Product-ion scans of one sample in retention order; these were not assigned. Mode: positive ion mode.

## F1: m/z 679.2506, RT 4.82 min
|m/z|Intensity [%]|
|:-:|:-:|
|143.069|2.79|
|163.070|3.18|
|205.111|2.90|
|217.112|2.63|
|273.092|3.10|
|337.101|64.70|
|338.100|12.29|
|365.051|4.98|
|365.135|100.00|
|365.196|2.63|
|366.083|3.61|
|366.137|24.22|
|371.215|2.71|
|383.165|2.87|

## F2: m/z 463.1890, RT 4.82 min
|m/z|Intensity [%]|
|:-:|:-:|
|143.114|6.22|
|173.130|6.22|
|214.083|4.52|
|243.088|8.00|
|261.110|6.30|
|268.187|5.57|
|276.170|4.61|
|341.092|4.93|
|347.118|10.74|
|348.102|5.73|
|390.098|4.44|
|461.239|9.45|
|461.312|5.98|
|463.192|100.00|

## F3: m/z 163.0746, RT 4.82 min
|m/z|Intensity [%]|
|:-:|:-:|
|91.040|19.46|
|105.036|100.00|
|106.037|21.68|
|107.073|22.57|

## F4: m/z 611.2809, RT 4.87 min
|m/z|Intensity [%]|
|:-:|:-:|
|172.985|6.22|
|267.167|7.77|
|273.112|5.70|
|279.193|6.53|
|337.096|6.11|
|353.057|6.74|
|365.041|5.60|
|365.135|100.00|
|366.137|14.20|
|367.159|11.09|
|453.245|6.53|
|549.208|12.85|
|549.246|6.53|
|609.258|36.38|

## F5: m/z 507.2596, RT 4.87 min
|m/z|Intensity [%]|
|:-:|:-:|
|91.053|13.06|
|95.086|13.06|
|99.044|12.39|
|180.146|13.06|
|199.143|12.84|
|211.170|16.66|
|261.045|25.90|
|261.112|100.00|
|262.113|25.68|
|269.110|15.32|
|322.243|16.89|
|337.102|12.84|
|505.023|13.29|
|505.330|14.42|

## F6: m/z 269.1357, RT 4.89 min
|m/z|Intensity [%]|
|:-:|:-:|
|163.080|13.66|
|167.023|11.11|
|168.143|12.04|
|196.925|4.17|
|215.184|11.11|
|246.009|8.10|
|253.212|9.95|
|263.057|11.34|
|267.154|39.58|
|269.134|100.00|

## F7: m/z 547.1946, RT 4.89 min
|m/z|Intensity [%]|
|:-:|:-:|
|160.993|4.77|
|162.098|4.27|
|193.057|4.06|
|199.072|4.98|
|233.073|13.73|
|234.073|5.05|
|261.098|9.97|
|277.186|4.84|
|311.142|4.13|
|337.106|100.00|
|338.069|5.20|
|338.102|17.22|
|407.041|3.84|
|545.365|3.92|

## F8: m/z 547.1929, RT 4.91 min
|m/z|Intensity [%]|
|:-:|:-:|
|143.107|2.49|
|149.057|2.49|
|233.078|20.30|
|234.078|6.11|
|261.112|4.21|
|278.174|2.38|
|337.104|100.00|
|338.104|13.75|
|339.114|4.47|
|348.155|2.53|
|359.197|2.94|
|545.272|2.57|
|545.346|3.84|
|545.376|2.87|

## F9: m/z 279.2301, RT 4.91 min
|m/z|Intensity [%]|
|:-:|:-:|
|93.066|100.00|
|95.081|91.80|
|125.092|53.22|
|128.115|58.74|
|133.100|58.74|
|135.079|44.98|
|149.132|88.12|
|163.078|51.38|
|167.044|48.66|
|167.105|46.82|
|205.096|48.66|
|219.216|58.74|
|244.212|61.49|
|262.214|71.57|

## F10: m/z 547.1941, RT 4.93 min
|m/z|Intensity [%]|
|:-:|:-:|
|137.037|3.66|
|163.105|4.24|
|233.034|5.29|
|233.078|21.02|
|317.166|4.50|
|320.155|5.16|
|335.000|4.83|
|335.094|13.90|
|337.103|100.00|
|338.111|16.38|
|371.194|4.31|
|426.131|6.27|
|491.342|4.24|
|545.329|5.35|

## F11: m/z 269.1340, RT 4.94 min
|m/z|Intensity [%]|
|:-:|:-:|
|106.034|59.78|
|109.070|85.87|
|119.084|45.65|
|129.052|42.38|
|136.119|66.29|
|213.065|41.30|
|215.086|83.65|
|217.056|39.11|
|229.058|59.78|
|234.156|30.43|
|244.013|50.00|
|263.076|47.81|
|264.050|42.38|
|267.175|100.00|

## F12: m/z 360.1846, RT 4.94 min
|m/z|Intensity [%]|
|:-:|:-:|
|91.058|8.76|
|105.036|7.64|
|123.040|8.12|
|149.042|10.03|
|163.020|10.19|
|163.075|100.00|
|164.080|19.10|
|164.980|11.30|
|232.967|9.08|
|265.153|9.88|
|267.084|10.51|
|322.277|8.60|
|340.304|7.96|
|341.194|14.17|

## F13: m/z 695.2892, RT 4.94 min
|m/z|Intensity [%]|
|:-:|:-:|
|145.082|13.21|
|169.035|11.74|
|169.096|11.74|
|221.149|11.95|
|245.159|13.00|
|253.164|22.85|
|335.163|12.79|
|337.270|14.47|
|352.219|14.67|
|371.207|16.36|
|417.272|13.42|
|428.738|12.16|
|635.258|14.05|
|695.297|100.00|

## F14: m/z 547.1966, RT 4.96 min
|m/z|Intensity [%]|
|:-:|:-:|
|149.134|3.83|
|183.105|3.29|
|221.074|4.27|
|233.079|13.99|
|234.091|3.88|
|247.173|2.80|
|258.089|4.27|
|261.105|7.21|
|337.024|4.51|
|337.104|100.00|
|338.107|18.40|
|339.084|3.68|
|377.193|2.75|
|429.262|3.73|

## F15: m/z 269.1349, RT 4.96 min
|m/z|Intensity [%]|
|:-:|:-:|
|97.102|18.93|
|111.074|16.78|
|149.051|23.93|
|151.153|17.86|
|163.031|3.93|
|177.110|17.86|
|189.035|17.50|
|205.196|28.56|
|235.205|16.43|
|251.200|30.00|
|269.137|100.00|

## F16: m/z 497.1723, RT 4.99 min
|m/z|Intensity [%]|
|:-:|:-:|
|147.078|17.31|
|173.137|15.76|
|233.084|13.18|
|261.101|36.96|
|285.167|13.44|
|303.033|13.95|
|313.091|12.92|
|337.100|31.27|
|357.117|13.18|
|392.215|13.18|
|463.368|13.44|
|467.275|13.95|
|477.090|14.21|
|497.165|100.00|

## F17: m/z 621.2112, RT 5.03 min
|m/z|Intensity [%]|
|:-:|:-:|
|246.914|8.93|
|293.187|6.57|
|304.120|8.15|
|307.095|100.00|
|308.100|36.11|
|309.109|15.01|
|337.109|34.64|
|338.109|10.80|
|345.178|6.87|
|366.144|7.85|
|381.114|7.07|
|539.970|7.36|
|540.010|9.12|
|618.415|8.04|

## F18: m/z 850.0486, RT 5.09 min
|m/z|Intensity [%]|
|:-:|:-:|
|97.049|21.78|
|131.085|20.46|
|167.000|18.48|
|173.109|21.78|
|181.119|26.39|
|219.138|19.14|
|226.134|19.14|
|295.233|20.13|
|338.208|18.81|
|502.289|21.12|
|539.179|25.73|
|563.972|18.81|
|808.000|100.00|
|850.056|21.78|

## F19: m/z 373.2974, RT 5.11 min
|m/z|Intensity [%]|
|:-:|:-:|
|95.053|13.98|
|105.075|16.16|
|149.060|49.32|
|175.052|17.81|
|188.115|21.92|
|191.074|18.36|
|245.191|15.34|
|254.064|13.70|
|254.245|100.00|
|255.221|13.43|
|255.247|28.76|
|315.119|24.11|
|371.206|14.25|
|371.268|29.59|

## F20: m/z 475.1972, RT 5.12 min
|m/z|Intensity [%]|
|:-:|:-:|
|105.035|61.47|
|117.093|21.28|
|149.062|23.88|
|163.077|100.00|
|164.079|25.54|
|193.067|19.38|
|221.119|19.15|
|233.057|21.51|
|233.164|16.08|
|257.086|19.62|
|295.119|28.61|
|341.103|17.49|
|415.130|19.86|
|415.192|24.11|

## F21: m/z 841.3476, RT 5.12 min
|m/z|Intensity [%]|
|:-:|:-:|
|174.090|6.32|
|179.082|7.62|
|279.172|11.52|
|354.221|6.15|
|357.709|6.15|
|452.113|6.76|
|601.248|7.02|
|661.274|9.62|
|721.267|7.37|
|722.286|8.15|
|781.319|31.98|
|782.345|13.34|
|783.339|13.70|
|841.353|100.00|

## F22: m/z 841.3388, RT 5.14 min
|m/z|Intensity [%]|
|:-:|:-:|
|169.089|14.15|
|181.101|10.10|
|231.897|8.43|
|279.178|11.29|
|339.191|7.79|
|661.285|9.14|
|662.274|8.35|
|721.303|8.51|
|781.077|7.07|
|781.250|8.67|
|781.292|10.89|
|781.336|17.97|
|782.322|6.92|
|841.341|100.00|

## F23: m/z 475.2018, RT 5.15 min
|m/z|Intensity [%]|
|:-:|:-:|
|105.028|17.38|
|139.076|17.88|
|163.076|100.00|
|164.077|16.13|
|186.088|15.87|
|219.034|16.88|
|267.161|28.71|
|273.154|17.63|
|277.107|16.88|
|291.157|16.88|
|355.149|17.63|
|356.089|16.88|
|361.107|23.68|
|460.285|17.38|

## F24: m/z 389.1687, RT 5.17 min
|m/z|Intensity [%]|
|:-:|:-:|
|91.058|14.03|
|93.069|12.19|
|111.084|14.23|
|127.148|13.42|
|161.059|14.64|
|181.123|11.38|
|257.168|13.42|
|259.144|12.19|
|277.047|11.99|
|313.160|20.73|
|320.165|13.82|
|329.021|11.38|
|333.098|16.26|
|389.170|100.00|

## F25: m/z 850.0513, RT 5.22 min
|m/z|Intensity [%]|
|:-:|:-:|
|219.114|7.95|
|257.943|9.97|
|299.922|6.65|
|319.929|11.58|
|340.932|10.17|
|502.005|7.45|
|525.351|7.25|
|655.999|10.77|
|675.990|16.21|
|807.849|6.65|
|807.910|15.91|
|808.002|100.00|
|809.001|25.59|
|850.062|54.20|

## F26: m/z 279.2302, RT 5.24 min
|m/z|Intensity [%]|
|:-:|:-:|
|95.089|81.19|
|109.102|47.04|
|138.141|47.04|
|150.118|30.58|
|176.138|45.86|
|209.154|75.26|
|219.083|57.65|
|219.181|58.82|
|220.216|49.41|
|233.215|32.93|
|261.162|45.86|
|261.227|63.51|
|277.158|62.34|
|277.207|100.00|

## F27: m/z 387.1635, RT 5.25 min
|m/z|Intensity [%]|
|:-:|:-:|
|111.079|45.58|
|136.926|38.96|
|154.914|48.54|
|208.068|44.85|
|223.071|46.31|
|341.055|44.85|
|341.128|100.00|
|359.119|61.77|
|359.147|69.14|
|360.153|60.30|
|364.141|41.19|
|366.124|44.85|
|370.219|54.39|
|372.080|41.19|

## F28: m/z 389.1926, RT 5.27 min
|m/z|Intensity [%]|
|:-:|:-:|
|189.121|5.40|
|190.964|5.08|
|207.064|6.30|
|255.133|3.93|
|281.143|5.81|
|341.137|19.97|
|342.156|4.50|
|346.183|5.15|
|359.137|5.15|
|366.168|4.09|
|372.201|4.34|
|387.234|3.93|
|387.285|4.42|
|389.194|100.00|

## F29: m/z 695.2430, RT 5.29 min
|m/z|Intensity [%]|
|:-:|:-:|
|117.083|2.78|
|179.066|2.43|
|259.084|3.27|
|319.200|2.64|
|323.139|2.67|
|337.102|21.84|
|338.109|5.83|
|365.126|2.50|
|380.940|2.60|
|381.029|3.37|
|381.132|100.00|
|382.134|25.02|
|383.131|4.03|
|693.432|2.60|

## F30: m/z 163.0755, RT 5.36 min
|m/z|Intensity [%]|
|:-:|:-:|
|105.005|12.93|
|105.032|28.10|
|106.035|10.49|
|163.073|100.00|

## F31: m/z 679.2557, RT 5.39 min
|m/z|Intensity [%]|
|:-:|:-:|
|337.106|39.53|
|338.105|9.30|
|365.135|100.00|
|365.187|2.95|
|366.136|20.36|
|367.136|4.57|

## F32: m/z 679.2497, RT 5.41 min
|m/z|Intensity [%]|
|:-:|:-:|
|105.033|17.98|
|133.066|11.69|
|149.060|13.31|
|164.057|12.23|
|171.063|14.03|
|238.939|10.79|
|283.025|10.79|
|315.114|21.95|
|334.091|20.86|
|337.105|36.87|
|338.101|15.11|
|362.323|25.54|
|365.138|100.00|
|366.124|17.44|

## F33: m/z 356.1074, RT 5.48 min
|m/z|Intensity [%]|
|:-:|:-:|
|105.019|24.90|
|105.034|28.03|
|149.020|26.46|
|149.057|100.00|
|167.072|19.46|
|237.214|20.24|
|247.197|25.29|
|263.223|22.18|
|286.086|22.96|
|306.990|21.01|
|311.082|21.40|
|319.218|26.07|
|329.085|29.96|
|339.236|20.24|

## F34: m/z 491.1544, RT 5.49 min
|m/z|Intensity [%]|
|:-:|:-:|
|105.034|61.33|
|149.059|41.89|
|160.989|29.69|
|215.002|14.75|
|261.108|15.28|
|267.054|16.00|
|334.097|100.00|
|371.080|53.08|
|389.089|15.65|
|394.196|14.93|
|397.106|15.47|
|475.032|18.35|
|475.105|59.38|
|476.130|20.51|

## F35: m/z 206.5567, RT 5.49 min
|m/z|Intensity [%]|
|:-:|:-:|
|105.034|100.00|
|106.031|12.20|
|126.103|5.02|
|129.094|5.98|
|160.984|9.93|
|178.996|14.95|
|196.962|4.54|
|201.991|7.89|

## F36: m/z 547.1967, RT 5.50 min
|m/z|Intensity [%]|
|:-:|:-:|
|165.092|4.12|
|171.106|4.37|
|211.139|3.82|
|233.081|20.74|
|234.075|4.31|
|277.135|4.31|
|334.076|5.22|
|337.102|100.00|
|337.229|4.79|
|338.110|38.33|
|339.115|6.06|
|391.243|3.82|
|394.179|3.94|
|545.345|5.58|

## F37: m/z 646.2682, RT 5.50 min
|m/z|Intensity [%]|
|:-:|:-:|
|149.060|98.39|
|291.238|5.64|
|315.124|73.68|
|316.123|19.53|
|331.150|7.43|
|332.144|8.09|
|333.151|6.05|
|333.176|5.96|
|335.189|5.80|
|335.207|5.55|
|337.016|7.43|
|337.104|100.00|
|338.118|6.62|
|587.244|7.51|

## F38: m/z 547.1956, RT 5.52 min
|m/z|Intensity [%]|
|:-:|:-:|
|115.961|3.36|
|219.177|3.27|
|233.079|16.46|
|233.110|3.73|
|234.055|3.59|
|234.082|3.09|
|249.118|3.00|
|267.067|4.09|
|337.046|11.32|
|337.106|100.00|
|338.069|3.45|
|338.110|16.22|
|545.177|3.59|
|545.346|7.14|

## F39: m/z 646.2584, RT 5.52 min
|m/z|Intensity [%]|
|:-:|:-:|
|149.060|39.84|
|315.121|38.72|
|316.122|20.53|
|329.177|5.72|
|332.150|17.77|
|333.193|6.64|
|335.116|6.03|
|335.217|9.30|
|337.055|8.89|
|337.107|100.00|
|347.181|9.30|
|367.118|8.07|
|527.238|6.23|
|587.266|6.13|

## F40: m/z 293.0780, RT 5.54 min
|m/z|Intensity [%]|
|:-:|:-:|
|99.078|3.11|
|149.061|6.62|
|177.155|3.44|
|181.126|3.50|
|183.106|3.11|
|187.053|3.05|
|195.074|4.15|
|245.071|2.53|
|249.232|3.11|
|275.205|2.40|
|276.175|2.47|
|277.218|5.65|
|281.066|2.92|
|293.078|100.00|

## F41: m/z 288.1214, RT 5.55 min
|m/z|Intensity [%]|
|:-:|:-:|
|93.068|8.18|
|139.049|20.30|
|149.057|100.00|
|161.126|15.45|
|183.217|17.58|
|197.125|11.52|
|203.179|20.61|
|231.205|14.55|
|243.215|10.61|
|259.192|10.61|

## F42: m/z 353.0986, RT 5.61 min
|m/z|Intensity [%]|
|:-:|:-:|
|163.153|5.16|
|179.150|5.83|
|192.094|5.16|
|195.104|6.79|
|207.081|5.35|
|233.018|7.07|
|233.079|100.00|
|233.144|5.93|
|313.173|5.35|
|331.195|12.43|
|334.201|5.55|
|337.194|5.45|
|337.298|6.88|
|351.211|4.40|

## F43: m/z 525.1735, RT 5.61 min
|m/z|Intensity [%]|
|:-:|:-:|
|123.116|59.81|
|139.111|89.75|
|149.061|88.81|
|151.932|53.28|
|209.146|61.69|
|211.160|63.56|
|275.224|57.97|
|291.180|67.31|
|315.136|59.81|
|337.097|100.00|
|339.218|54.22|
|351.171|56.10|
|403.169|46.75|
|415.263|60.75|

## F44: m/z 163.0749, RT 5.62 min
|m/z|Intensity [%]|
|:-:|:-:|
|78.391|16.46|
|105.035|63.04|
|163.078|100.00|

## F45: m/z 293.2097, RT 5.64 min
|m/z|Intensity [%]|
|:-:|:-:|
|91.056|37.81|
|137.125|52.02|
|150.101|33.09|
|151.071|34.67|
|151.111|100.00|
|159.115|33.88|
|161.102|44.91|
|163.115|36.23|
|174.119|55.95|
|175.113|33.88|
|223.134|29.15|
|247.210|48.85|
|265.014|34.67|
|277.216|45.68|

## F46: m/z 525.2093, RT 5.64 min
|m/z|Intensity [%]|
|:-:|:-:|
|143.065|56.62|
|149.055|54.72|
|163.067|61.34|
|167.090|54.72|
|172.105|61.34|
|181.131|65.08|
|200.985|54.72|
|209.087|66.03|
|261.109|100.00|
|262.101|58.49|
|305.095|83.97|
|328.204|60.39|
|345.124|81.17|
|411.056|57.54|

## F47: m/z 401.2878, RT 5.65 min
|m/z|Intensity [%]|
|:-:|:-:|
|149.061|42.59|
|163.068|39.99|
|231.130|33.90|
|279.215|38.24|
|281.223|35.65|
|282.280|88.67|
|285.059|38.24|
|287.163|36.50|
|297.135|46.93|
|303.893|52.17|
|337.017|41.71|
|381.246|39.12|
|399.065|100.00|
|399.171|47.80|

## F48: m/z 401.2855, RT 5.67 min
|m/z|Intensity [%]|
|:-:|:-:|
|163.078|12.61|
|169.052|7.37|
|197.014|4.44|
|225.114|7.28|
|227.120|4.53|
|229.039|5.15|
|235.095|4.44|
|235.123|4.44|
|235.198|6.66|
|282.281|42.80|
|283.277|7.81|
|349.815|4.44|
|381.266|5.15|
|401.285|100.00|

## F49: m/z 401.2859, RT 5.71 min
|m/z|Intensity [%]|
|:-:|:-:|
|105.038|2.29|
|149.051|2.93|
|178.094|3.38|
|203.182|2.38|
|215.023|3.33|
|249.135|3.13|
|255.209|2.88|
|282.264|5.17|
|282.289|3.98|
|283.113|2.38|
|399.072|3.38|
|399.153|3.23|
|399.258|2.63|
|401.287|100.00|

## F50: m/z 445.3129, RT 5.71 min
|m/z|Intensity [%]|
|:-:|:-:|
|149.062|5.75|
|175.071|6.68|
|177.118|6.40|
|177.157|6.12|
|233.081|12.61|
|252.093|6.22|
|271.198|5.84|
|277.137|8.35|
|334.123|6.03|
|389.157|4.64|
|401.715|6.40|
|443.286|10.94|
|443.331|6.59|
|445.313|100.00|

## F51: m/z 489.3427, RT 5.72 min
|m/z|Intensity [%]|
|:-:|:-:|
|105.033|8.01|
|123.085|9.36|
|149.066|9.85|
|160.988|8.37|
|165.131|7.64|
|174.104|7.88|
|201.109|7.88|
|207.136|7.64|
|251.059|8.99|
|257.195|10.59|
|309.256|8.01|
|341.096|8.50|
|487.321|9.73|
|489.337|100.00|

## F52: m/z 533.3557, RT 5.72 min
|m/z|Intensity [%]|
|:-:|:-:|
|75.045|54.31|
|149.066|48.25|
|177.114|100.00|
|195.133|43.96|
|303.152|60.33|
|413.086|43.96|
|413.263|43.96|
|416.198|66.35|
|434.314|56.87|
|479.398|55.17|
|481.302|43.10|
|530.337|44.81|
|531.300|82.75|
|531.369|45.69|

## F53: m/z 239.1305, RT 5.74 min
|m/z|Intensity [%]|
|:-:|:-:|
|105.019|6.95|
|105.038|13.37|
|106.041|6.42|
|118.088|8.86|
|123.114|10.07|
|133.086|7.46|
|137.104|11.63|
|153.059|13.20|
|163.074|100.00|
|164.077|18.75|
|165.097|7.12|
|212.114|14.23|
|223.139|6.25|
|223.157|10.24|

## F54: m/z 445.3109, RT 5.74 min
|m/z|Intensity [%]|
|:-:|:-:|
|105.033|6.90|
|105.070|6.79|
|131.089|6.90|
|149.061|4.97|
|211.134|5.98|
|218.118|6.90|
|233.114|9.94|
|251.134|7.30|
|253.134|5.78|
|315.074|5.48|
|401.263|5.37|
|407.055|8.11|
|443.270|6.79|
|445.310|100.00|

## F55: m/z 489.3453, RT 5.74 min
|m/z|Intensity [%]|
|:-:|:-:|
|87.043|4.78|
|95.045|6.01|
|127.073|4.37|
|133.051|5.44|
|149.054|4.37|
|211.095|5.35|
|261.111|4.70|
|310.307|4.37|
|315.086|6.18|
|329.215|6.01|
|392.691|4.78|
|487.286|8.73|
|487.325|9.23|
|489.342|100.00|

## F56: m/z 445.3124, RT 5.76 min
|m/z|Intensity [%]|
|:-:|:-:|
|109.082|92.84|
|132.099|98.58|
|149.066|77.16|
|171.112|84.26|
|221.234|80.00|
|233.077|100.00|
|252.126|85.68|
|315.101|72.84|
|318.071|77.16|
|345.145|77.16|
|391.322|97.16|
|411.373|75.68|
|422.063|72.84|
|443.316|88.58|

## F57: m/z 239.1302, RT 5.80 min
|m/z|Intensity [%]|
|:-:|:-:|
|105.031|27.88|
|117.097|13.64|
|137.081|13.02|
|141.124|15.15|
|163.011|6.97|
|163.038|10.61|
|163.067|100.00|
|164.086|8.48|
|167.044|3.94|
|192.124|15.15|
|192.172|13.94|

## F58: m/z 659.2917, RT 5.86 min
|m/z|Intensity [%]|
|:-:|:-:|
|119.066|27.39|
|149.069|27.39|
|206.198|27.81|
|219.126|25.73|
|227.061|25.73|
|274.131|28.22|
|337.104|100.00|
|343.199|42.33|
|345.177|99.17|
|346.166|27.39|
|346.215|24.07|
|347.151|31.13|
|365.124|33.62|
|504.154|29.05|

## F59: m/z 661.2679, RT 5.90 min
|m/z|Intensity [%]|
|:-:|:-:|
|95.044|17.31|
|235.029|12.02|
|249.223|11.84|
|291.083|12.38|
|320.226|11.29|
|337.094|28.78|
|338.091|12.38|
|346.340|18.76|
|347.158|100.00|
|348.164|17.13|
|349.134|11.84|
|349.176|17.48|
|365.140|27.88|
|542.177|11.29|

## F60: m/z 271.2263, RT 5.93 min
|m/z|Intensity [%]|
|:-:|:-:|
|79.056|66.20|
|97.097|66.20|
|137.134|100.00|
|149.027|95.93|
|163.147|55.41|
|167.134|47.29|
|179.137|47.29|
|207.220|52.71|
|217.187|58.12|
|225.223|45.93|
|229.189|33.78|
|235.211|59.45|
|253.193|77.02|

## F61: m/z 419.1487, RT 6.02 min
|m/z|Intensity [%]|
|:-:|:-:|
|105.029|8.07|
|132.041|7.94|
|149.051|54.10|
|150.067|9.42|
|153.075|11.30|
|163.041|19.79|
|163.076|12.78|
|209.061|30.69|
|243.155|9.29|
|253.084|100.00|
|254.092|20.73|
|337.110|8.88|
|400.259|8.48|
|417.209|28.12|

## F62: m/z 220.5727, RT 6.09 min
|m/z|Intensity [%]|
|:-:|:-:|
|89.894|4.76|
|105.024|15.08|
|105.038|22.22|
|138.964|18.25|
|161.103|19.31|
|163.022|11.90|
|163.077|100.00|
|192.870|2.91|
|196.963|8.47|
|197.016|13.49|
|203.149|21.69|
|209.059|15.61|

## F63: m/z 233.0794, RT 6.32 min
|m/z|Intensity [%]|
|:-:|:-:|
|214.997|11.65|
|233.078|100.00|

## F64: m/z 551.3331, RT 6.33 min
|m/z|Intensity [%]|
|:-:|:-:|
|89.061|19.14|
|121.067|50.73|
|127.146|28.61|
|133.085|83.01|
|175.096|19.80|
|177.113|19.63|
|199.121|20.96|
|209.120|54.74|
|211.130|26.95|
|247.203|39.26|
|291.226|28.96|
|548.305|28.96|
|548.340|19.97|
|551.335|100.00|

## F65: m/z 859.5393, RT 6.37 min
|m/z|Intensity [%]|
|:-:|:-:|
|133.087|4.91|
|229.050|4.47|
|251.051|4.83|
|338.216|4.83|
|391.186|4.76|
|507.291|4.62|
|681.427|4.47|
|773.355|6.71|
|773.445|5.92|
|855.564|5.77|
|855.601|4.62|
|856.547|6.64|
|857.451|5.34|
|859.537|100.00|

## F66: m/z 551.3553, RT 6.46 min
|m/z|Intensity [%]|
|:-:|:-:|
|93.068|2.36|
|95.094|2.43|
|133.079|2.47|
|166.079|2.30|
|175.097|2.60|
|177.102|2.36|
|283.175|3.38|
|371.228|3.88|
|465.225|3.07|
|465.368|2.60|
|548.295|4.29|
|548.370|2.40|
|549.339|3.41|
|551.350|100.00|

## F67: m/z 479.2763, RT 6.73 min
|m/z|Intensity [%]|
|:-:|:-:|
|136.997|20.87|
|193.064|22.27|
|219.004|100.00|
|220.003|9.61|
|237.010|14.30|
|249.130|16.71|
|275.074|13.92|
|283.183|14.87|
|293.077|15.88|
|349.138|57.18|
|405.205|52.38|
|406.207|10.12|
|423.204|17.46|
|465.371|62.27|

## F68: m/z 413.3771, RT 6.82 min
|m/z|Intensity [%]|
|:-:|:-:|
|81.071|26.36|
|95.088|34.08|
|117.055|32.74|
|191.144|30.44|
|201.160|29.55|
|225.119|30.44|
|253.173|32.26|
|297.229|28.62|
|301.294|25.45|
|395.362|100.00|
|396.379|25.91|
|397.326|28.62|
|411.319|60.89|
|411.356|90.43|

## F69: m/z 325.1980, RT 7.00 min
|m/z|Intensity [%]|
|:-:|:-:|
|122.098|2.54|
|149.112|2.42|
|159.116|1.97|
|168.194|2.99|
|175.140|2.13|
|184.208|2.54|
|186.224|2.25|
|193.137|2.79|
|195.139|1.84|
|293.192|2.38|
|307.257|3.73|
|322.167|2.46|
|323.264|2.33|
|325.197|100.00|

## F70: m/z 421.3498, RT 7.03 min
|m/z|Intensity [%]|
|:-:|:-:|
|90.064|27.39|
|180.995|34.57|
|239.146|78.71|
|240.150|29.79|
|241.153|16.49|
|247.171|17.55|
|293.108|33.52|
|311.132|28.47|
|331.207|18.09|
|349.190|15.69|
|356.288|15.69|
|403.302|17.55|
|419.280|15.43|
|421.346|100.00|

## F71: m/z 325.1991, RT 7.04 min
|m/z|Intensity [%]|
|:-:|:-:|
|96.090|7.35|
|109.066|6.16|
|164.064|2.96|
|169.162|5.74|
|182.066|4.56|
|189.017|6.08|
|189.115|2.79|
|269.135|8.11|
|277.115|5.49|
|303.294|4.05|
|307.252|3.12|
|325.197|100.00|

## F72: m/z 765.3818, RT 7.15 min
|m/z|Intensity [%]|
|:-:|:-:|
|177.104|11.22|
|184.078|22.44|
|291.172|13.59|
|311.124|11.22|
|337.099|48.41|
|338.102|22.44|
|369.250|12.60|
|451.195|13.98|
|451.273|100.00|
|452.274|46.26|
|455.307|11.02|
|701.302|10.43|
|718.372|12.40|
|763.462|15.75|

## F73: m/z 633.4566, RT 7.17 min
|m/z|Intensity [%]|
|:-:|:-:|
|209.114|4.66|
|218.155|5.08|
|233.107|4.25|
|291.122|4.25|
|292.074|4.25|
|293.179|6.63|
|301.176|5.73|
|315.204|5.08|
|319.152|5.40|
|333.268|4.58|
|630.486|8.02|
|631.326|8.84|
|631.423|12.03|
|633.450|100.00|

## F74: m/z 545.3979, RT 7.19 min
|m/z|Intensity [%]|
|:-:|:-:|
|99.078|2.62|
|109.084|2.42|
|176.111|2.25|
|195.124|2.35|
|231.087|2.12|
|233.015|2.22|
|233.153|3.63|
|261.109|2.22|
|311.141|2.22|
|313.205|2.02|
|337.104|13.00|
|527.399|2.59|
|543.369|3.12|
|545.404|100.00|

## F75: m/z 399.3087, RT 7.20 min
|m/z|Intensity [%]|
|:-:|:-:|
|95.086|7.81|
|105.060|8.23|
|123.114|16.17|
|181.121|7.53|
|191.112|7.67|
|191.173|9.63|
|211.143|10.46|
|257.168|8.65|
|311.272|20.51|
|311.296|14.22|
|382.365|10.18|
|397.281|9.63|
|397.309|11.02|
|399.312|100.00|

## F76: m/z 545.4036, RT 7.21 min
|m/z|Intensity [%]|
|:-:|:-:|
|110.034|4.84|
|117.097|3.75|
|165.125|3.93|
|180.062|3.75|
|201.163|4.06|
|239.186|3.51|
|302.141|4.36|
|306.290|3.51|
|337.110|26.34|
|338.102|7.08|
|482.344|3.81|
|499.192|4.06|
|542.312|3.75|
|545.398|100.00|

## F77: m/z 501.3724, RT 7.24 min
|m/z|Intensity [%]|
|:-:|:-:|
|123.125|2.43|
|125.052|2.52|
|133.085|2.39|
|149.056|4.73|
|177.090|2.98|
|283.258|2.98|
|327.171|3.72|
|357.225|2.98|
|457.359|2.66|
|483.355|2.43|
|484.360|2.62|
|498.360|6.29|
|499.370|39.14|
|501.375|100.00|

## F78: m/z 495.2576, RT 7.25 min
|m/z|Intensity [%]|
|:-:|:-:|
|143.100|51.76|
|183.211|48.27|
|184.104|57.36|
|227.166|53.16|
|237.101|44.07|
|249.185|47.56|
|266.961|51.07|
|283.172|62.28|
|345.197|43.36|
|383.127|58.76|
|461.325|51.76|
|475.329|51.76|
|476.349|86.71|
|493.338|100.00|

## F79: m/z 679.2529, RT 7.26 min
|m/z|Intensity [%]|
|:-:|:-:|
|243.098|2.62|
|277.077|2.49|
|337.021|3.02|
|337.103|55.76|
|338.108|9.01|
|339.120|3.31|
|365.006|2.92|
|365.137|100.00|
|366.088|3.45|
|366.139|30.10|
|367.125|3.58|
|677.212|3.05|
|677.412|3.98|
|677.484|13.82|

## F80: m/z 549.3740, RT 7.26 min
|m/z|Intensity [%]|
|:-:|:-:|
|152.113|14.77|
|233.077|15.73|
|241.108|13.80|
|241.147|15.02|
|277.223|13.31|
|337.068|18.16|
|337.104|100.00|
|338.110|31.00|
|365.117|17.19|
|421.236|14.52|
|463.241|15.50|
|529.386|14.04|
|547.368|17.44|
|547.404|23.25|

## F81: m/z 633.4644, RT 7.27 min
|m/z|Intensity [%]|
|:-:|:-:|
|85.094|27.89|
|121.028|24.15|
|167.174|27.55|
|177.095|20.41|
|199.050|18.72|
|287.238|22.11|
|317.235|18.03|
|337.082|24.15|
|428.240|23.47|
|614.398|18.36|
|617.457|18.36|
|630.454|21.10|
|631.387|72.46|
|631.441|100.00|

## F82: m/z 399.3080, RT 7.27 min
|m/z|Intensity [%]|
|:-:|:-:|
|85.065|11.80|
|107.087|9.03|
|157.095|9.89|
|163.079|7.81|
|177.171|8.68|
|203.108|8.51|
|219.138|7.64|
|219.177|7.98|
|249.047|9.89|
|279.228|9.55|
|311.295|28.12|
|389.102|9.20|
|397.273|8.16|
|399.307|100.00|

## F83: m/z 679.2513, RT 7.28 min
|m/z|Intensity [%]|
|:-:|:-:|
|158.075|4.70|
|337.038|3.52|
|337.105|47.68|
|338.104|4.91|
|365.023|4.77|
|365.135|100.00|
|366.048|4.77|
|366.139|22.83|
|367.147|6.44|
|514.409|20.87|
|515.416|8.87|
|677.222|4.21|
|677.444|3.93|
|677.487|4.04|

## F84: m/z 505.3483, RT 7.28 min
|m/z|Intensity [%]|
|:-:|:-:|
|81.014|5.67|
|121.095|5.14|
|143.105|6.40|
|159.067|5.14|
|203.138|4.93|
|229.192|5.04|
|233.055|5.88|
|288.125|7.14|
|308.191|5.35|
|377.196|8.61|
|489.339|5.67|
|490.241|4.62|
|503.389|4.62|
|505.346|100.00|

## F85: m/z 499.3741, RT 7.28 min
|m/z|Intensity [%]|
|:-:|:-:|
|124.992|4.65|
|133.093|4.72|
|175.111|3.76|
|228.081|4.10|
|261.108|7.25|
|285.074|3.42|
|430.276|3.76|
|440.201|3.56|
|496.267|5.47|
|496.807|3.42|
|497.095|4.79|
|497.248|3.63|
|497.358|25.51|
|499.379|100.00|

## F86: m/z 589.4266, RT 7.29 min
|m/z|Intensity [%]|
|:-:|:-:|
|166.100|4.73|
|175.110|4.27|
|177.107|5.98|
|209.160|4.34|
|232.066|4.21|
|251.139|7.23|
|281.011|5.32|
|307.250|5.26|
|395.360|4.40|
|411.345|10.84|
|526.332|3.81|
|574.381|3.81|
|586.443|4.21|
|589.427|100.00|

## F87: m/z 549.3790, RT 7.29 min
|m/z|Intensity [%]|
|:-:|:-:|
|113.062|7.00|
|233.076|5.21|
|263.143|5.13|
|277.173|5.05|
|326.809|5.05|
|337.106|31.96|
|338.054|5.13|
|365.107|4.82|
|546.323|5.52|
|546.415|24.65|
|547.298|4.82|
|547.360|12.44|
|547.405|18.74|
|549.376|100.00|

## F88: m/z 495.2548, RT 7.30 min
|m/z|Intensity [%]|
|:-:|:-:|
|89.057|4.92|
|101.061|7.82|
|109.099|6.93|
|117.088|5.40|
|251.048|9.21|
|283.169|5.61|
|317.165|4.57|
|325.223|5.54|
|383.063|4.57|
|439.197|7.34|
|457.349|4.71|
|475.354|6.79|
|493.335|4.78|
|495.255|100.00|

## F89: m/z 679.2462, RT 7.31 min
|m/z|Intensity [%]|
|:-:|:-:|
|149.058|2.06|
|158.083|2.35|
|243.098|2.10|
|337.101|47.51|
|338.101|10.89|
|339.108|2.98|
|365.050|3.14|
|365.132|100.00|
|366.139|27.37|
|367.127|5.65|
|400.231|2.10|
|514.419|4.51|
|677.231|4.32|
|677.434|2.76|

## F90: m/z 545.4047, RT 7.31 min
|m/z|Intensity [%]|
|:-:|:-:|
|135.115|3.00|
|171.062|2.89|
|181.078|3.00|
|233.057|5.14|
|315.176|3.37|
|337.100|20.94|
|338.072|3.43|
|338.110|5.78|
|405.266|3.85|
|509.473|3.11|
|541.348|3.53|
|542.401|4.07|
|543.321|3.91|
|545.400|100.00|

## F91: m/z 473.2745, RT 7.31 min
|m/z|Intensity [%]|
|:-:|:-:|
|169.146|8.73|
|185.007|21.42|
|203.009|10.98|
|231.012|29.37|
|269.064|10.58|
|287.077|16.00|
|299.250|10.19|
|301.124|10.98|
|315.145|12.96|
|343.149|10.98|
|417.175|9.39|
|418.221|9.52|
|418.324|9.00|
|471.336|100.00|

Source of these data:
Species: Homo sapiens
MS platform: maXis
Study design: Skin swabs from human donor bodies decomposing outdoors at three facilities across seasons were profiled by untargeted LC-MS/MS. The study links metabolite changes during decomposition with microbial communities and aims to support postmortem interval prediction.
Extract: 80% methanol
Material: skin swab
Clinical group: deceased
Method: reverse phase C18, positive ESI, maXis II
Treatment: decomposition of donor body outdoors
Project: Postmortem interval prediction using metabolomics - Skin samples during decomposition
